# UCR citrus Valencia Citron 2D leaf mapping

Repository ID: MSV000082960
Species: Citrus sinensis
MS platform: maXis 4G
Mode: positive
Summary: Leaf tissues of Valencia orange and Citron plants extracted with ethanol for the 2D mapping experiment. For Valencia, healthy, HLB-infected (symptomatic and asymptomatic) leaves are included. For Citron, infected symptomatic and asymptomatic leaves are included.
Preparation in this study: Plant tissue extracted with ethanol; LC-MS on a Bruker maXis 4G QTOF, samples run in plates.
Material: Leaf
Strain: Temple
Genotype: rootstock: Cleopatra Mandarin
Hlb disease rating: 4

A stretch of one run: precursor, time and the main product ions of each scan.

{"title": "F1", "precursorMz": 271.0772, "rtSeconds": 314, "data": [[123.120, 12], [162.072, 10], [169.011, 11], [182.031, 12], [195.012, 11], [202.042, 11], [213.027, 22], [225.037, 11], [233.038, 100], [234.037, 11], [239.255, 11], [241.047, 11], [242.046, 17], [251.038, 53], [252.059, 27], [260.071, 17], [269.076, 16], [271.073, 10]]}

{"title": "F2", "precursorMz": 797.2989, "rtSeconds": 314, "data": [[395.074, 4], [395.167, 100], [396.168, 19], [397.170, 3], [425.120, 19], [426.118, 3]]}

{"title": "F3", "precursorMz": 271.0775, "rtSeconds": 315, "data": [[174.052, 8], [180.003, 8], [194.020, 8], [198.011, 12], [203.017, 11], [204.024, 8], [219.039, 8], [232.030, 12], [232.820, 8], [233.036, 100], [236.019, 12], [240.776, 8], [241.052, 8], [242.045, 33], [243.048, 19], [245.015, 8], [251.040, 43], [252.060, 19]]}

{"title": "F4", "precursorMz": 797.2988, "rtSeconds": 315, "data": [[395.073, 7], [395.167, 100], [396.170, 14], [397.169, 2], [410.092, 2], [425.121, 32], [426.124, 7]]}

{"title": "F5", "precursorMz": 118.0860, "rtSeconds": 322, "data": [[107.001, 11], [118.084, 100]]}

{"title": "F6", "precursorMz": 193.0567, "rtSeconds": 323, "data": [[79.055, 11], [118.982, 7], [134.009, 8], [135.045, 14], [136.049, 11], [152.033, 11], [153.036, 11], [155.085, 9], [157.065, 10], [162.026, 8], [170.041, 100], [179.046, 40], [181.108, 13], [182.050, 25], [183.060, 11], [183.089, 8], [184.048, 9], [193.055, 36]]}

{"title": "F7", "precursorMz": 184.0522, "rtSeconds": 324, "data": [[131.972, 7], [134.149, 11], [141.962, 7], [142.942, 6], [142.986, 10], [143.038, 14], [151.149, 9], [159.969, 13], [161.038, 12], [170.041, 74], [171.034, 7], [173.047, 10], [175.029, 8], [177.978, 12], [179.045, 100], [181.039, 11], [181.891, 8], [182.051, 31]]}

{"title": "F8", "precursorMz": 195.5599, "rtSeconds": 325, "data": [[105.000, 8], [115.044, 7], [134.945, 7], [135.044, 15], [152.025, 8], [161.131, 7], [169.067, 9], [170.040, 100], [171.045, 17], [174.157, 8], [174.973, 17], [179.046, 95], [182.052, 39], [183.060, 9], [184.002, 9], [185.059, 17], [191.053, 14], [193.057, 76]]}

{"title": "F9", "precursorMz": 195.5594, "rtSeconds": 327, "data": [[121.029, 6], [134.000, 8], [142.041, 6], [147.037, 10], [152.032, 9], [155.082, 9], [161.035, 94], [162.118, 6], [164.033, 6], [170.040, 100], [170.970, 7], [173.046, 17], [174.971, 11], [179.045, 69], [182.049, 32], [184.053, 41], [191.059, 8], [193.059, 81]]}

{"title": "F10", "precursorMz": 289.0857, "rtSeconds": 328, "data": [[159.043, 5], [175.039, 7], [187.037, 8], [211.076, 7], [213.056, 6], [229.084, 33], [248.058, 4], [251.065, 19], [257.066, 27], [257.251, 4], [266.069, 83], [266.112, 4], [267.061, 6], [269.075, 13], [275.074, 100], [276.072, 5], [284.081, 4], [285.046, 6]]}

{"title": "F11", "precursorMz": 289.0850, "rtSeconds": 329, "data": [[155.085, 5], [170.043, 5], [175.039, 6], [211.085, 5], [229.082, 21], [240.155, 5], [248.053, 7], [251.064, 9], [257.064, 33], [257.111, 6], [266.071, 83], [267.076, 6], [269.076, 10], [275.044, 8], [275.075, 100], [277.069, 5], [285.028, 5], [287.085, 7]]}

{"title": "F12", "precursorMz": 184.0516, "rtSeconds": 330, "data": [[101.946, 10], [131.973, 9], [133.982, 29], [139.080, 15], [142.983, 24], [147.035, 17], [149.010, 16], [159.967, 9], [160.016, 11], [160.044, 9], [161.030, 27], [163.001, 13], [164.954, 11], [168.057, 11], [170.039, 100], [179.046, 63], [179.949, 11], [182.217, 8]]}

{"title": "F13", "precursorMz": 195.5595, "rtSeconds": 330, "data": [[135.044, 21], [152.063, 9], [152.197, 12], [156.942, 10], [160.150, 12], [161.036, 94], [162.035, 13], [167.146, 10], [167.918, 11], [170.038, 100], [172.037, 18], [174.968, 17], [179.047, 77], [181.045, 12], [184.056, 26], [193.052, 58], [193.086, 10], [194.050, 14]]}

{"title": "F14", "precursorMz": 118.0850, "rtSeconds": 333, "data": [[89.078, 7], [103.955, 9], [118.085, 100]]}

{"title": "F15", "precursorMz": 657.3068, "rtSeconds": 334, "data": [[129.055, 3], [169.083, 2], [187.095, 2], [227.086, 3], [245.139, 2], [246.142, 3], [267.119, 3], [328.881, 2], [369.903, 1], [397.158, 1], [413.118, 2], [413.179, 15], [414.185, 5], [453.206, 11], [537.826, 2], [544.299, 2], [637.243, 1], [657.307, 100]]}

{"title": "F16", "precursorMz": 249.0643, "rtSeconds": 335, "data": [[172.084, 31], [179.018, 57], [183.026, 32], [188.020, 31], [197.026, 67], [200.893, 41], [217.041, 39], [219.948, 34], [220.038, 49], [221.978, 47], [226.047, 92], [229.027, 62], [230.983, 33], [235.054, 88], [236.750, 32], [238.039, 100], [241.832, 36], [242.246, 56]]}

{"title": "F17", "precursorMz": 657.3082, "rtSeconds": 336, "data": [[160.039, 2], [169.085, 1], [187.095, 4], [227.090, 2], [245.136, 3], [267.119, 4], [314.880, 1], [316.991, 1], [337.106, 1], [338.112, 1], [339.983, 3], [340.984, 1], [359.103, 1], [402.217, 1], [413.179, 16], [414.185, 3], [453.208, 9], [657.309, 100]]}

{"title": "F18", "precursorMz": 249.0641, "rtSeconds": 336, "data": [[100.080, 20], [176.031, 33], [183.012, 20], [196.007, 24], [206.029, 30], [219.016, 24], [226.045, 35], [226.266, 23], [227.038, 27], [228.049, 41], [229.001, 24], [229.026, 64], [230.049, 22], [237.036, 22], [238.056, 100], [240.049, 20], [243.050, 25], [247.058, 29]]}

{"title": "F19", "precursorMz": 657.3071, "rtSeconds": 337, "data": [[169.086, 2], [188.096, 1], [209.082, 1], [227.085, 3], [229.097, 1], [245.139, 2], [267.117, 3], [304.673, 1], [339.982, 4], [359.118, 2], [381.096, 1], [413.177, 14], [414.173, 3], [453.210, 7], [454.225, 1], [491.954, 1], [530.018, 1], [657.308, 100]]}

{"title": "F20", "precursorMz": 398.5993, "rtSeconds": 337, "data": [[149.057, 13], [299.047, 14], [299.091, 10], [315.079, 10], [326.077, 14], [343.079, 58], [344.075, 18], [345.105, 15], [359.080, 10], [359.120, 27], [359.663, 11], [360.116, 12], [372.069, 57], [374.070, 15], [381.077, 19], [387.091, 100], [390.058, 11], [397.094, 22]]}

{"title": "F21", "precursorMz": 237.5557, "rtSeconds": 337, "data": [[93.072, 37], [115.055, 43], [119.046, 81], [155.030, 32], [160.037, 38], [173.005, 39], [176.982, 35], [177.031, 32], [184.927, 36], [213.059, 30], [213.919, 33], [216.125, 32], [219.037, 76], [219.174, 44], [226.050, 100], [228.044, 42], [230.045, 80], [235.060, 31]]}

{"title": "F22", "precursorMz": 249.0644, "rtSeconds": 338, "data": [[147.110, 52], [167.016, 100], [182.067, 40], [184.971, 50], [195.907, 47], [196.015, 62], [197.028, 43], [206.025, 47], [218.028, 50], [220.041, 53], [225.039, 42], [226.046, 45], [230.044, 87], [236.030, 40], [238.031, 45], [238.058, 98], [243.052, 45], [245.048, 43]]}

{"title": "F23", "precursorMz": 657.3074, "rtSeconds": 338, "data": [[134.168, 3], [165.108, 3], [187.094, 3], [209.079, 3], [227.084, 6], [227.128, 5], [245.136, 4], [267.120, 7], [337.083, 4], [383.179, 3], [413.175, 19], [414.173, 5], [451.089, 3], [453.214, 7], [512.248, 3], [599.246, 3], [646.238, 3], [657.311, 100]]}

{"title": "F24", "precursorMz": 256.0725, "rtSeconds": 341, "data": [[128.991, 30], [167.138, 28], [174.030, 51], [201.028, 32], [201.052, 30], [202.027, 30], [203.033, 28], [211.977, 29], [215.077, 41], [217.041, 34], [218.032, 39], [227.029, 33], [229.049, 70], [234.989, 43], [236.039, 37], [241.087, 34], [244.078, 35], [252.942, 100]]}

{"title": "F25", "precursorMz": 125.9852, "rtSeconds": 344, "data": [[84.959, 100], [85.963, 6], [102.969, 17], [120.977, 5]]}

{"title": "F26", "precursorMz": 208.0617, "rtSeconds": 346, "data": [[84.959, 16], [120.982, 13], [125.978, 18], [134.037, 14], [143.995, 41], [149.060, 23], [151.141, 15], [158.029, 19], [174.975, 14], [184.975, 28], [185.014, 18], [185.049, 100], [193.062, 14], [194.045, 33], [199.056, 24], [204.106, 15], [206.056, 23], [208.059, 59]]}

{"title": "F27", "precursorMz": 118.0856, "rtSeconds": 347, "data": [[116.970, 6], [117.067, 7], [118.036, 4], [118.085, 100], [118.122, 13]]}

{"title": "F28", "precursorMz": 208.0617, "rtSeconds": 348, "data": [[84.958, 19], [85.961, 16], [125.987, 55], [143.993, 23], [156.026, 16], [162.003, 28], [167.018, 32], [176.040, 37], [178.040, 19], [184.974, 34], [185.022, 17], [185.042, 67], [191.089, 17], [194.052, 100], [198.891, 17], [200.112, 18], [204.114, 18], [208.060, 28]]}

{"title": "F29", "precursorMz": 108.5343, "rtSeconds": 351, "data": [[87.003, 11], [96.008, 21], [98.511, 100], [98.580, 5], [99.009, 10]]}

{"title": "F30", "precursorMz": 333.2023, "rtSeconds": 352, "data": [[109.027, 6], [137.064, 8], [149.059, 8], [229.045, 10], [245.084, 10], [263.891, 8], [264.155, 8], [270.987, 7], [274.044, 8], [277.890, 7], [290.770, 7], [299.929, 7], [300.271, 7], [302.067, 7], [310.907, 12], [316.191, 8], [331.214, 7], [333.202, 100]]}

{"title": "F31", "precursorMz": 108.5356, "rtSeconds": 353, "data": [[87.004, 15], [88.024, 11], [96.009, 8], [98.512, 100]]}

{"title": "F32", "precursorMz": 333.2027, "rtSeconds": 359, "data": [[105.032, 26], [109.100, 10], [149.065, 21], [150.061, 20], [179.003, 11], [207.899, 10], [215.096, 9], [221.064, 8], [232.098, 10], [253.922, 11], [262.913, 12], [281.178, 10], [293.058, 9], [299.910, 13], [300.902, 9], [312.074, 9], [320.784, 10], [333.203, 100]]}

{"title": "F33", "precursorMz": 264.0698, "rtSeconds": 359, "data": [[205.023, 31], [206.028, 20], [209.262, 22], [212.038, 33], [216.966, 21], [217.026, 31], [221.975, 19], [226.028, 100], [231.890, 20], [234.000, 20], [234.046, 33], [235.041, 71], [239.934, 18], [241.051, 83], [245.052, 26], [250.057, 32], [253.063, 49], [262.059, 26]]}

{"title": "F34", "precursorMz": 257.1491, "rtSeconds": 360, "data": [[142.073, 6], [188.008, 6], [201.051, 9], [205.053, 9], [215.996, 7], [217.048, 14], [226.031, 11], [227.065, 7], [229.050, 23], [234.043, 22], [234.937, 10], [237.034, 8], [238.070, 8], [244.076, 8], [245.053, 6], [252.948, 12], [253.061, 14], [257.149, 100]]}

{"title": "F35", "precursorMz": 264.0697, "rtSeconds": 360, "data": [[162.070, 21], [188.012, 19], [211.025, 24], [212.026, 25], [216.040, 17], [217.027, 33], [226.031, 100], [231.041, 19], [234.040, 30], [235.036, 35], [241.055, 25], [244.034, 21], [245.049, 19], [250.062, 25], [253.035, 29], [253.063, 45], [262.069, 32], [264.072, 26]]}

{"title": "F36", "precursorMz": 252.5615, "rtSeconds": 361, "data": [[87.041, 14], [132.051, 15], [148.051, 12], [162.068, 12], [171.040, 15], [189.958, 12], [194.025, 15], [211.025, 30], [212.028, 14], [212.980, 12], [217.026, 14], [226.029, 100], [228.965, 13], [235.034, 66], [241.934, 14], [246.006, 18], [246.984, 15], [250.061, 77]]}

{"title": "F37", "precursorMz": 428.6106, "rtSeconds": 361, "data": [[315.014, 6], [359.072, 11], [364.714, 5], [369.358, 5], [373.086, 5], [374.110, 5], [387.030, 11], [387.066, 10], [389.122, 31], [395.064, 12], [402.083, 12], [408.161, 7], [410.094, 11], [414.996, 5], [417.101, 100], [417.282, 7], [418.065, 6], [426.107, 20]]}

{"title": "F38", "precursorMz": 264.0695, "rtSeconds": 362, "data": [[103.945, 22], [187.993, 14], [202.048, 20], [203.997, 12], [208.057, 14], [211.998, 13], [212.030, 12], [217.026, 22], [226.030, 100], [227.262, 15], [233.800, 13], [235.033, 27], [241.245, 12], [244.031, 21], [245.051, 17], [252.042, 12], [252.782, 16], [262.070, 22]]}

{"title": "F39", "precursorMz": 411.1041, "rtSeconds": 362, "data": [[233.101, 6], [261.923, 4], [291.078, 4], [315.105, 4], [316.849, 5], [334.858, 4], [338.884, 4], [350.962, 4], [354.006, 5], [364.063, 4], [368.883, 5], [370.841, 4], [370.880, 7], [386.892, 6], [388.897, 14], [389.897, 6], [390.878, 8], [411.099, 100]]}

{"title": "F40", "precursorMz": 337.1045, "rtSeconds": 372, "data": [[123.040, 8], [131.083, 8], [193.042, 10], [211.024, 6], [213.037, 9], [250.936, 8], [258.901, 7], [262.936, 7], [265.004, 7], [272.881, 7], [277.162, 6], [287.194, 9], [308.229, 7], [310.385, 9], [313.936, 10], [314.910, 7], [335.214, 12], [337.104, 100]]}

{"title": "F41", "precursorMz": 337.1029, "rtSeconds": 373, "data": [[99.991, 5], [163.113, 10], [175.116, 6], [183.233, 8], [209.166, 7], [236.146, 9], [277.907, 7], [287.076, 6], [290.100, 6], [298.947, 6], [305.980, 7], [308.908, 14], [312.924, 7], [313.686, 6], [313.924, 6], [333.979, 7], [334.657, 11], [337.103, 100]]}

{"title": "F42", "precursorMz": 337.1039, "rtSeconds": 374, "data": [[125.014, 100], [126.018, 31], [148.978, 23], [179.141, 23], [186.876, 34], [246.906, 25], [265.058, 24], [267.924, 30], [294.914, 35], [295.056, 24], [295.193, 24], [298.243, 32], [298.895, 30], [298.920, 26], [309.903, 39], [334.845, 26], [335.201, 32], [335.222, 26]]}

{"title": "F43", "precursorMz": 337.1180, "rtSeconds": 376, "data": [[83.046, 2], [123.074, 2], [125.014, 31], [126.015, 6], [127.010, 8], [128.013, 2], [139.030, 2], [163.033, 3], [190.048, 2], [194.051, 4], [196.048, 3], [209.964, 2], [215.089, 2], [253.016, 3], [295.918, 2], [308.903, 2], [312.927, 3], [337.117, 100]]}

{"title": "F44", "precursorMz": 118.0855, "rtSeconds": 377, "data": [[96.991, 7], [118.086, 100]]}

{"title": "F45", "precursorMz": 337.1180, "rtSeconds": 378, "data": [[103.071, 5], [125.016, 19], [127.009, 3], [128.061, 2], [151.107, 2], [203.924, 2], [216.092, 2], [235.163, 2], [258.893, 4], [265.124, 2], [268.069, 2], [294.911, 2], [308.911, 5], [309.906, 3], [326.902, 2], [328.928, 3], [333.782, 2], [337.116, 100]]}

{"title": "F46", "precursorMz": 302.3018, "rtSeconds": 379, "data": [[125.095, 8], [170.963, 13], [212.919, 7], [238.871, 7], [242.923, 7], [243.104, 11], [245.129, 11], [258.937, 10], [259.095, 12], [266.945, 8], [267.914, 9], [268.940, 9], [273.060, 11], [278.916, 17], [285.105, 7], [291.948, 11], [296.985, 11], [302.305, 100]]}

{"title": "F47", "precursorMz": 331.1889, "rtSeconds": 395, "data": [[133.989, 11], [149.053, 10], [225.907, 10], [229.094, 8], [231.941, 8], [239.927, 11], [263.085, 9], [263.166, 10], [269.915, 14], [287.145, 8], [295.913, 8], [297.901, 9], [299.899, 13], [310.910, 8], [310.935, 8], [316.118, 9], [329.179, 9], [331.188, 100]]}

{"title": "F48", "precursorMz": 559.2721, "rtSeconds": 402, "data": [[169.084, 23], [179.074, 7], [187.097, 42], [188.098, 10], [227.129, 10], [245.143, 8], [262.126, 7], [331.887, 7], [366.980, 7], [369.373, 8], [373.186, 35], [391.815, 8], [455.222, 8], [481.101, 7], [513.109, 7], [514.810, 7], [527.513, 7], [559.270, 100]]}

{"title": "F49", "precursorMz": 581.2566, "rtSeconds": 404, "data": [[77.016, 7], [133.099, 8], [155.163, 32], [227.128, 12], [243.085, 7], [337.102, 9], [376.149, 8], [399.861, 7], [400.862, 8], [410.412, 8], [428.372, 8], [431.837, 7], [487.451, 7], [510.793, 8], [531.135, 8], [543.122, 8], [550.751, 9], [581.254, 100]]}

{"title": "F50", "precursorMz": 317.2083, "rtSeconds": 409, "data": [[77.037, 8], [149.060, 18], [157.102, 11], [198.959, 11], [211.153, 14], [215.041, 11], [233.104, 8], [251.942, 9], [253.193, 10], [260.974, 9], [268.949, 7], [277.217, 10], [280.255, 8], [283.091, 10], [287.151, 8], [287.912, 7], [299.200, 7], [317.210, 100]]}

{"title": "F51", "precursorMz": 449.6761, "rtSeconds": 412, "data": [[84.045, 30], [95.087, 5], [110.060, 7], [130.049, 41], [202.053, 6], [243.037, 6], [282.119, 7], [289.088, 5], [319.858, 5], [356.888, 6], [401.231, 8], [402.151, 5], [418.110, 5], [419.866, 6], [441.163, 10], [442.165, 6], [445.211, 6], [449.675, 100]]}

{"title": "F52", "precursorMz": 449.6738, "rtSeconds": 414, "data": [[76.037, 6], [84.042, 17], [130.049, 47], [156.062, 13], [177.033, 11], [289.111, 6], [310.906, 8], [332.365, 6], [370.892, 10], [373.308, 7], [386.146, 6], [387.162, 7], [411.917, 7], [412.161, 9], [413.160, 6], [428.840, 9], [445.201, 8], [449.675, 100]]}

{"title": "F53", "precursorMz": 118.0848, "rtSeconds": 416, "data": [[81.067, 6], [118.084, 100]]}

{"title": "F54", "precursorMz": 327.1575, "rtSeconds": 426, "data": [[137.051, 10], [228.935, 8], [229.090, 8], [246.883, 10], [250.931, 9], [253.061, 8], [262.951, 8], [263.125, 13], [271.058, 8], [271.096, 28], [275.200, 8], [288.901, 10], [297.113, 8], [299.904, 8], [307.224, 8], [307.281, 11], [325.120, 13], [327.154, 100]]}

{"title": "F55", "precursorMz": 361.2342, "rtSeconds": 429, "data": [[149.006, 5], [162.962, 4], [227.068, 5], [249.105, 4], [271.905, 4], [308.381, 5], [308.902, 6], [309.891, 4], [311.938, 5], [320.880, 4], [322.226, 4], [336.933, 4], [338.910, 6], [340.889, 4], [355.138, 4], [358.829, 5], [359.213, 16], [361.232, 100]]}

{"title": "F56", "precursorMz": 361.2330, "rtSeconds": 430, "data": [[222.933, 13], [226.953, 15], [237.064, 10], [262.979, 15], [272.910, 13], [279.927, 11], [283.091, 9], [289.793, 21], [294.920, 11], [296.885, 10], [299.901, 9], [308.894, 19], [327.883, 14], [329.887, 10], [330.889, 21], [335.965, 10], [359.229, 18], [361.233, 100]]}

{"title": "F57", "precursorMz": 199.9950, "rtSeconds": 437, "data": [[78.997, 9], [140.960, 9], [149.025, 16], [153.972, 13], [158.960, 7], [161.002, 6], [168.960, 8], [172.955, 9], [175.972, 14], [176.015, 7], [176.978, 45], [177.970, 6], [178.958, 10], [185.050, 15], [186.050, 6], [194.015, 7], [194.055, 12], [199.992, 100]]}

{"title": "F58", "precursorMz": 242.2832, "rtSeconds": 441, "data": [[85.095, 3], [116.057, 3], [131.051, 8], [141.066, 4], [161.059, 7], [167.069, 4], [179.031, 5], [181.125, 3], [184.923, 3], [187.037, 7], [189.048, 8], [200.114, 3], [218.999, 4], [221.936, 8], [228.022, 6], [229.050, 4], [235.079, 5], [242.281, 100]]}

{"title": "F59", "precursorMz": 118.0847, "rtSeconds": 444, "data": [[90.898, 7], [96.998, 13], [118.086, 100]]}

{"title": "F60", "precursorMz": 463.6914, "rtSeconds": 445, "data": [[84.043, 22], [130.049, 19], [131.048, 5], [177.032, 8], [252.104, 6], [296.125, 5], [335.253, 7], [383.167, 5], [399.174, 4], [426.175, 11], [426.679, 5], [433.225, 5], [445.184, 5], [455.173, 7], [455.670, 9], [459.230, 4], [461.227, 6], [463.695, 100]]}

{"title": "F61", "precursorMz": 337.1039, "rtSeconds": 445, "data": [[151.096, 9], [159.031, 9], [166.091, 11], [211.055, 7], [240.896, 12], [255.003, 17], [265.947, 7], [272.884, 12], [276.902, 11], [279.886, 10], [290.898, 7], [291.851, 7], [312.923, 15], [317.068, 9], [326.687, 11], [326.910, 10], [330.927, 7], [337.106, 100]]}

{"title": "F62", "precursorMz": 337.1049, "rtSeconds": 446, "data": [[179.974, 12], [203.870, 11], [221.010, 10], [260.098, 12], [261.883, 13], [264.088, 12], [276.950, 16], [286.082, 19], [294.902, 11], [299.883, 12], [307.931, 12], [312.899, 15], [315.995, 11], [324.693, 15], [325.134, 16], [328.103, 13], [332.069, 12], [337.103, 100]]}

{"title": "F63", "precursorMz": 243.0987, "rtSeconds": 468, "data": [[98.984, 8], [113.138, 13], [118.921, 11], [128.003, 14], [136.930, 67], [137.074, 8], [154.940, 100], [172.950, 57], [177.051, 10], [183.179, 9], [190.959, 41], [195.963, 8], [196.200, 10], [201.056, 15], [218.984, 9], [219.985, 8], [236.990, 10], [243.100, 40]]}

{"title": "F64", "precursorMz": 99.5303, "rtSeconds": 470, "data": [[87.003, 88], [88.018, 76], [96.005, 79], [97.030, 100]]}

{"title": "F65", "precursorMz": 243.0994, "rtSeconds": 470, "data": [[125.987, 15], [128.003, 72], [136.929, 92], [137.010, 16], [154.938, 57], [169.061, 20], [172.950, 71], [188.071, 16], [189.051, 49], [190.962, 49], [194.961, 21], [209.939, 16], [213.979, 42], [218.983, 15], [224.117, 19], [232.916, 21], [233.101, 31], [243.098, 100]]}

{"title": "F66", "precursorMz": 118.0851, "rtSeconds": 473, "data": [[96.988, 6], [100.112, 16], [113.944, 11], [118.085, 100]]}

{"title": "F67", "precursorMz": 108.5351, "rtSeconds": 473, "data": [[82.997, 9], [87.005, 9], [89.509, 12], [98.511, 100], [106.537, 7]]}

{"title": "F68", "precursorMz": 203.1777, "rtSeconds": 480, "data": [[83.083, 10], [95.085, 10], [119.087, 12], [123.116, 13], [133.108, 26], [135.003, 8], [143.961, 13], [147.113, 19], [161.137, 17], [175.150, 6], [187.065, 12], [187.112, 9], [200.951, 10], [203.176, 100]]}

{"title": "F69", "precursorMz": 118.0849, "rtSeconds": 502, "data": [[76.924, 5], [118.085, 100]]}

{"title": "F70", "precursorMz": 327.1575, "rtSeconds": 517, "data": [[168.056, 9], [173.091, 9], [199.112, 12], [211.014, 9], [239.066, 19], [240.897, 11], [259.108, 12], [267.100, 10], [269.884, 9], [273.096, 9], [279.869, 9], [281.912, 9], [285.112, 17], [287.852, 9], [291.923, 18], [298.004, 13], [311.231, 15], [327.155, 100]]}

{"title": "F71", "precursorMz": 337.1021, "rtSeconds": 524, "data": [[158.961, 7], [170.993, 9], [172.890, 8], [206.958, 9], [234.073, 11], [258.960, 6], [265.922, 10], [276.907, 10], [281.913, 11], [282.274, 11], [288.939, 7], [294.908, 16], [299.006, 10], [299.899, 10], [308.909, 9], [310.949, 7], [313.065, 12], [337.103, 100]]}

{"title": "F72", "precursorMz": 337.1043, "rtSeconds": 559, "data": [[80.947, 10], [178.905, 10], [212.916, 10], [220.937, 14], [251.976, 9], [268.944, 10], [281.103, 16], [290.181, 10], [298.891, 11], [302.910, 14], [308.901, 9], [308.939, 14], [310.901, 10], [312.912, 9], [318.955, 13], [333.184, 11], [335.217, 10], [337.105, 100]]}

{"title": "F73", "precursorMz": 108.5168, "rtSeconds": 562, "data": [[95.030, 75], [96.010, 100], [97.008, 82], [98.016, 65], [105.034, 49]]}

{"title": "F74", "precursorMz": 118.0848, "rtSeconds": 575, "data": [[107.021, 9], [118.085, 100]]}
